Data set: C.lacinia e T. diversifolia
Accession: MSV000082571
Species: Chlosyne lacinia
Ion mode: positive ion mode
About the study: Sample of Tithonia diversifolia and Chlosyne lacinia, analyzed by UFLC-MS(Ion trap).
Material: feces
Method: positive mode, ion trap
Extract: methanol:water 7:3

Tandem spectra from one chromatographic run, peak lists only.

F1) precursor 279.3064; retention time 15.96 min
>60%:
149.118	219.144
25-60%:
205.130
5-25%:
112.961	191.165	201.058	243.304
<5%:
173.148	247.148	256.086

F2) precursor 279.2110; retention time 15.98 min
>60%:
149.105	219.095
25-60%:
201.097
5-25%:
204.910	205.178	222.211	261.117
<5%:
215.179

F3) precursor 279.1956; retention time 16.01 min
>60%:
149.076	219.135
25-60%:
201.101	205.076
5-25%:
229.242	260.289	261.124	261.318	263.023
<5%:
200.179

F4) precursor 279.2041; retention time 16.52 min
>60%:
149.136	219.146
25-60%:
205.082
5-25%:
173.189	201.052
<5%:
191.111	193.117	220.273	223.105	261.148

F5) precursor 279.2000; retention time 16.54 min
>60%:
149.116	219.109
25-60%:
205.109
5-25%:
201.087	243.180	261.176
<5%:
183.054	223.182	249.242	255.023

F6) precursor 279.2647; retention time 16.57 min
>60%:
149.122	219.128
25-60%:
205.140
5-25%:
137.179	201.110	203.242	204.798
<5%:
147.148	167.023	223.050

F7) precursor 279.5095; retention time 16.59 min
>60%:
219.123
25-60%:
149.121
5-25%:
201.113	205.171	243.267	261.281
<5%:
123.152	147.196	167.136	175.214

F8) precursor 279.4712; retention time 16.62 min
>60%:
219.140
25-60%:
149.140	205.087	261.284
5-25%:
147.193	187.194	201.101	243.280
<5%:
131.160	191.208

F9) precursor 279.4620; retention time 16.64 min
>60%:
219.109
25-60%:
149.118	205.105
5-25%:
147.167	163.138	201.139	235.054	261.283
<5%:
174.117	243.294

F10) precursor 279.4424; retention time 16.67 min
>60%:
149.129	219.139
25-60%:
201.186
5-25%:
153.154	173.188	205.017	205.246	221.179	243.215	261.252

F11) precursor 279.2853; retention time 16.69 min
>60%:
149.094	219.119
25-60%:
205.118
5-25%:
131.090	191.119	201.183	215.273
<5%:
159.148	163.181	223.283

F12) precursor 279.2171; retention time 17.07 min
>60%:
149.110	219.157
25-60%:
205.153
5-25%:
201.046	223.189	261.211
<5%:
189.211	233.148	237.148	256.086

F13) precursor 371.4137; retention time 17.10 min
>60%:
147.136
25-60%:
259.253
5-25%:
241.255	311.214	315.274	353.236	355.130
<5%:
146.815	182.179	257.179

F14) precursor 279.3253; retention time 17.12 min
>60%:
149.119	219.108
25-60%:
205.073
5-25%:
163.211	201.108	219.280	243.229
<5%:
255.805	261.054

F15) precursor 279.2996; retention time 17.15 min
>60%:
149.126	219.138
25-60%:
205.101
5-25%:
201.115	215.187
<5%:
167.055	191.117	251.273

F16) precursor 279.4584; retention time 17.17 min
>60%:
149.110	219.131
25-60%:
205.133
5-25%:
191.199	201.100	223.227	263.216
<5%:
167.134

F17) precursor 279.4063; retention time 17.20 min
>60%:
149.140	219.149
5-25%:
191.227	201.117	205.140
<5%:
197.117	215.177	261.238

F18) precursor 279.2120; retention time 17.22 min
>60%:
149.111	219.125
25-60%:
205.145
5-25%:
159.130	201.144	260.274	261.264
<5%:
121.117	223.150	243.273

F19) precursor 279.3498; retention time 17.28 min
>60%:
219.118
25-60%:
149.079	205.092
5-25%:
201.150
<5%:
204.775	222.242	243.154	260.242

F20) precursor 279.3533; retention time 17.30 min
>60%:
149.118	219.141
25-60%:
205.138
5-25%:
201.116	261.181
<5%:
232.961

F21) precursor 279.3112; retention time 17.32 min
>60%:
149.109	219.076
25-60%:
205.109
5-25%:
201.107	260.180	261.242
<5%:
215.118	223.070	233.180	251.242

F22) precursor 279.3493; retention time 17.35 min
>60%:
149.167	219.133
25-60%:
205.170
5-25%:
201.136	223.086	261.226
<5%:
135.179	220.242	242.242

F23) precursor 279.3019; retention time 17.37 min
>60%:
149.126	219.111
25-60%:
201.145	204.913
5-25%:
187.201	205.142
<5%:
191.148	248.304	249.273

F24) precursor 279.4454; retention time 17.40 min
>60%:
219.130
25-60%:
149.103	205.101
5-25%:
201.198	269.930
<5%:
190.960	225.180	243.180	263.242

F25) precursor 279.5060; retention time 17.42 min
>60%:
219.122
25-60%:
149.137
5-25%:
201.128	205.069
<5%:
195.179	261.089

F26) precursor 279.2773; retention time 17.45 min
>60%:
149.124	219.131
25-60%:
205.130
5-25%:
187.179	201.095	237.117	243.242	261.077

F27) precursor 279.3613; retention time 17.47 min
>60%:
219.157
25-60%:
149.137
5-25%:
201.140	205.168
<5%:
149.992

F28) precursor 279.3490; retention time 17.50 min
>60%:
219.170
25-60%:
149.144	205.189
5-25%:
201.176

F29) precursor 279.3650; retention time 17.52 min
>60%:
219.144
25-60%:
149.120	205.112
5-25%:
201.119	263.117
<5%:
167.128	187.210	215.179	221.242	251.117

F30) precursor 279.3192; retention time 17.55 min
>60%:
219.136
25-60%:
149.139	205.145
5-25%:
201.132
<5%:
167.117	177.085	261.110

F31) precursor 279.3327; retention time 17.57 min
>60%:
149.138	219.109
25-60%:
205.133
5-25%:
201.165
<5%:
159.179

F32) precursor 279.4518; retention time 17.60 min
>60%:
219.113
25-60%:
149.149
5-25%:
201.132	205.151
<5%:
167.122	191.211	204.148	220.211	233.005	243.125

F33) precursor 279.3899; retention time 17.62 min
>60%:
149.107	219.141
25-60%:
205.079
5-25%:
191.164	201.125	223.171
<5%:
159.086	167.179

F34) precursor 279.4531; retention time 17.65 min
>60%:
219.123
25-60%:
149.146
5-25%:
201.116	205.161
<5%:
123.148	141.054	220.086	237.929

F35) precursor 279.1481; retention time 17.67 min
>60%:
219.150
25-60%:
149.127	205.042
5-25%:
201.085
<5%:
205.225

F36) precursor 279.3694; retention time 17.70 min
>60%:
149.124	219.114
25-60%:
201.120	205.138
5-25%:
167.079
<5%:
199.211	243.086	260.148

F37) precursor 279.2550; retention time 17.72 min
>60%:
149.117	219.140
25-60%:
205.169
5-25%:
201.173
<5%:
173.198	223.054	250.242

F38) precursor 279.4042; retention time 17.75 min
>60%:
219.117
25-60%:
149.103
5-25%:
201.131	205.173	261.292
<5%:
191.090	223.045

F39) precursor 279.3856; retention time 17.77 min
>60%:
149.115	219.127
25-60%:
205.099
5-25%:
201.152
<5%:
165.191	204.797	243.304	261.198

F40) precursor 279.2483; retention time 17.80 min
>60%:
149.133	219.135
25-60%:
205.082
5-25%:
201.136
<5%:
167.023	173.117	182.179	191.054	215.093

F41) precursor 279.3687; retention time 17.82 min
>60%:
219.135
25-60%:
149.146	205.111
5-25%:
201.210	204.783	223.179
<5%:
175.085	243.129

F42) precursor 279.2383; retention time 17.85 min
>60%:
149.104	219.101
5-25%:
201.120	205.150	220.220
<5%:
136.179	159.123	191.103

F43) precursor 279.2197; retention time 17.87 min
>60%:
149.102	219.123
25-60%:
201.054	205.131
5-25%:
195.148	204.776
<5%:
163.086	183.148	191.132	260.148

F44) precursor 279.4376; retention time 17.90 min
>60%:
219.088
25-60%:
149.118
5-25%:
201.163	204.761	205.156
<5%:
191.121	251.007

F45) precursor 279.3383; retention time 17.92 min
>60%:
219.084
25-60%:
149.110
5-25%:
201.117	205.173	233.217
<5%:
204.858	243.176	255.992

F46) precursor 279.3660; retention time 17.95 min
>60%:
149.154	219.134
5-25%:
201.113	205.092
<5%:
177.054	196.242

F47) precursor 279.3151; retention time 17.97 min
>60%:
149.135	219.111
5-25%:
201.097	205.142	233.051	261.139
<5%:
191.211	218.086	238.117	260.211

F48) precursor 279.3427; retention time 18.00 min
>60%:
219.097
25-60%:
149.105	205.179
5-25%:
167.117	201.106	209.211
<5%:
151.179	206.242	215.210	243.274

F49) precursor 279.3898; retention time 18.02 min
>60%:
219.119
25-60%:
149.178	205.151
5-25%:
201.091
<5%:
173.086	223.231	251.242

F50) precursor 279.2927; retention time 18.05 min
>60%:
149.123	219.121
25-60%:
201.114	205.136
5-25%:
237.273
<5%:
121.148	215.180	261.117

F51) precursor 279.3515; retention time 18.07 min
>60%:
149.118	219.137
25-60%:
205.186
5-25%:
201.130	261.187
<5%:
167.150	191.148	223.156	238.033

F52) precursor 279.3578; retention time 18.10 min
>60%:
219.135
25-60%:
149.120
5-25%:
201.079	205.075	219.266	243.198

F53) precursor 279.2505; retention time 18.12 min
>60%:
219.110
25-60%:
149.110
5-25%:
201.112	204.760	205.169
<5%:
189.242	191.082	223.180	242.085

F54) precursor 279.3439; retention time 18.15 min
>60%:
149.114	219.141
25-60%:
205.110
5-25%:
201.109
<5%:
167.086	187.117	190.959	223.086	263.180

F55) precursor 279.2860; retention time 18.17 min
>60%:
149.114	219.138
5-25%:
201.166	205.115
<5%:
159.179	215.117	237.117	255.930

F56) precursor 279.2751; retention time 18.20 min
>60%:
219.131
25-60%:
149.139	205.129
5-25%:
201.116	261.287
<5%:
159.117	220.064	221.211	235.148	260.211

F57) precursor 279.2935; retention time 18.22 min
>60%:
149.107	219.117
25-60%:
201.110	205.141
<5%:
191.180	204.242	240.805

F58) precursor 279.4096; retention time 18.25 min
>60%:
149.096	219.113
5-25%:
201.087	204.865	205.106	243.238
<5%:
167.148	220.179	261.065

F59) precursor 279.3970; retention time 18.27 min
>60%:
149.129	219.121
25-60%:
205.133
5-25%:
113.086	172.179	201.096	223.207	237.992
<5%:
187.148	189.179

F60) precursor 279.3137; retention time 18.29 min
>60%:
149.133	219.097
25-60%:
205.137
5-25%:
201.153	223.161
<5%:
125.086	147.179	191.087
